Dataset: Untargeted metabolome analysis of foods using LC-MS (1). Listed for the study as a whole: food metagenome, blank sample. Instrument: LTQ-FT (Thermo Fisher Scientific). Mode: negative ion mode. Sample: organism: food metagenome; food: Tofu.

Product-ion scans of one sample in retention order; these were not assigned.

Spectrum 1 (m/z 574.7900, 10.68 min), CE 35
mass       norm. int.
406.8450   96
422.8183   58
490.6986   1000
506.5964   101

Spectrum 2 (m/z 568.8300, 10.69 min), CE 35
mass       norm. int.
326.0972   106
332.7020   67
416.6907   214
482.2051   121
482.9234   229
484.0938   572
484.7453   1000
500.0725   70
500.8170   127
522.1091   78

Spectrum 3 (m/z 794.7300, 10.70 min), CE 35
mass       norm. int.
546.1624   219
558.9695   164
580.1054   278
610.6641   440
708.3635   575
709.3492   267
710.3419   1000
710.9865   545
726.7664   396
776.7421   141

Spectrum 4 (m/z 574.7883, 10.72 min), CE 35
mass       norm. int.
406.8403   106
422.7133   72
490.6946   1000
506.6011   97

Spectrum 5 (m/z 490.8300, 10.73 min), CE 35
mass       norm. int.
260.8383   75
277.0346   201
278.7926   105
318.0177   62
322.7774   92
339.0043   76
396.0664   145
406.8037   1000
422.8387   343
473.5223   101

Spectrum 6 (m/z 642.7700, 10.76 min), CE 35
mass       norm. int.
468.9794   171
474.7576   187
490.7192   141
504.1759   148
506.1449   368
507.1151   139
556.2822   181
558.1670   302
558.8597   1000
574.0021   177

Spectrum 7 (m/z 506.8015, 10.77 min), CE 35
mass       norm. int.
292.9050   50
294.9497   103
338.7847   54
394.2173   127
396.0476   121
412.0934   119
420.9873   84
422.7918   1000
438.8701   89
465.1249   45

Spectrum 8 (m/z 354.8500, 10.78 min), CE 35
mass       norm. int.
270.8778   1000

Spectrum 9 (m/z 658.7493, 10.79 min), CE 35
mass       norm. int.
490.8250   94
506.6572   159
520.0732   406
522.1501   420
560.9152   121
572.1268   419
572.8628   92
574.0813   921
574.7994   1000
590.0693   155

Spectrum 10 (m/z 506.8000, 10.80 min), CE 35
mass       norm. int.
294.9338   275
338.8728   167
346.2177   164
355.0079   130
394.0382   347
396.0267   190
412.0462   180
422.7587   1000
438.8094   144
478.0859   173

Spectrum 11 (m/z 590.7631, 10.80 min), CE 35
mass       norm. int.
422.8775   118
438.7893   55
504.2067   106
505.0367   46
505.9954   221
506.6636   1000
522.0221   68
522.7159   56
544.0309   50

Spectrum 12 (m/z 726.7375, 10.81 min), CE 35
mass       norm. int.
500.9224   45
558.6440   174
574.5972   110
589.9982   56
639.9117   110
640.8693   50
641.8216   429
642.5664   1000
658.0351   118
658.7515   61

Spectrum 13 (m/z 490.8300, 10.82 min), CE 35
mass       norm. int.
276.9482   260
278.9873   99
310.9042   251
323.0129   132
333.1802   391
338.9420   121
395.9724   196
406.2738   109
406.8759   1000
422.8122   252

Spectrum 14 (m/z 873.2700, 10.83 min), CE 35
mass       norm. int.
488.1676   1000
504.1801   672
549.1089   258
591.4440   297
702.8782   600
779.2949   331
786.8773   401
788.4179   938
789.4447   301
826.7799   331

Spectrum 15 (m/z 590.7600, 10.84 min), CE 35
mass       norm. int.
333.1664   46
378.0655   49
422.8448   72
504.1121   153
505.0760   76
505.7959   44
506.6817   1000
522.0923   48

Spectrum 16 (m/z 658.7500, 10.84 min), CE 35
mass       norm. int.
333.1472   91
360.7319   84
490.8543   205
520.1539   369
522.1010   502
572.0593   431
572.9555   208
573.9698   1000
574.8017   760
590.0596   352

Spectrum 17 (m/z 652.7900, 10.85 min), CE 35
mass       norm. int.
354.8755   178
495.4694   501
496.9334   158
516.3069   745
517.1898   348
565.9620   425
566.8976   372
567.9577   695
568.8329   1000
606.1755   748

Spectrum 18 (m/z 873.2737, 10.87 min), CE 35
mass       norm. int.
488.2088   176
503.9533   188
552.4314   260
620.6860   232
636.6418   207
646.4951   199
720.5489   249
788.5035   1000
789.3845   190
806.1136   185

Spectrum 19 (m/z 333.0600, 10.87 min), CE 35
mass       norm. int.
152.9177   1000
241.0284   875
248.9231   57

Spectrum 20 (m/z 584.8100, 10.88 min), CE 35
mass       norm. int.
324.3682   103
333.1216   122
414.3776   151
421.3239   99
422.2305   498
498.0436   318
499.1591   360
500.0876   1000
500.8674   577
516.1061   267

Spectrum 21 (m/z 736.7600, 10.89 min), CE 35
mass       norm. int.
333.2135   101
484.3216   97
500.5735   250
510.6625   142
568.6333   575
584.5735   199
650.6922   107
651.8354   150
652.6700   1000
690.2904   83

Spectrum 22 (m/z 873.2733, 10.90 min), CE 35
mass       norm. int.
468.4634   91
552.8223   94
620.5969   187
636.7634   251
646.6440   418
704.5679   301
720.3385   451
734.6149   282
788.5621   1000
827.1587   66

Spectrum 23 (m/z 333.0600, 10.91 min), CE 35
mass       norm. int.
152.9842   1000
241.0799   869
248.9214   56

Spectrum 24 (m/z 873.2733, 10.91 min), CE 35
mass       norm. int.
562.7175   335
621.5482   292
647.6273   323
704.4327   302
705.5865   617
720.7049   374
721.6554   351
743.7659   255
789.2880   1000
790.1443   653

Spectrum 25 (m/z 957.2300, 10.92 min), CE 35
mass       norm. int.
484.9185   63
652.2672   65
704.1744   54
720.4587   195
788.5242   396
804.7006   149
870.5366   77
872.0331   74
872.7000   1000
888.4968   91

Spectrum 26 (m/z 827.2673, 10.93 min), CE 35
mass       norm. int.
341.1657   104
383.1724   276
443.0052   152
485.2683   50
503.1506   104
545.1873   1000
647.3113   72
742.5110   97

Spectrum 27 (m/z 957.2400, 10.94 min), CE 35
mass       norm. int.
636.5323   186
646.8837   208
704.5109   250
720.7728   138
730.5760   129
788.4912   419
804.4079   316
818.3196   177
871.9906   147
872.6240   1000

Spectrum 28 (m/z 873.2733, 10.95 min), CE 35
mass       norm. int.
553.5371   127
637.3619   245
646.7751   268
647.7704   148
704.4263   197
705.5637   378
721.3658   170
735.6162   263
788.9119   193
789.6320   1000

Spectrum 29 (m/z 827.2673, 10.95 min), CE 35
mass       norm. int.
340.9725   152
383.2152   257
442.9184   119
485.2697   49
503.0596   142
545.3167   1000
647.1853   72

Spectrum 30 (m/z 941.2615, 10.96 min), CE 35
mass       norm. int.
620.4846   304
688.4489   168
704.6403   711
714.4199   466
772.4495   521
788.4697   675
802.4976   305
856.5220   1000
872.5919   293
894.3649   319
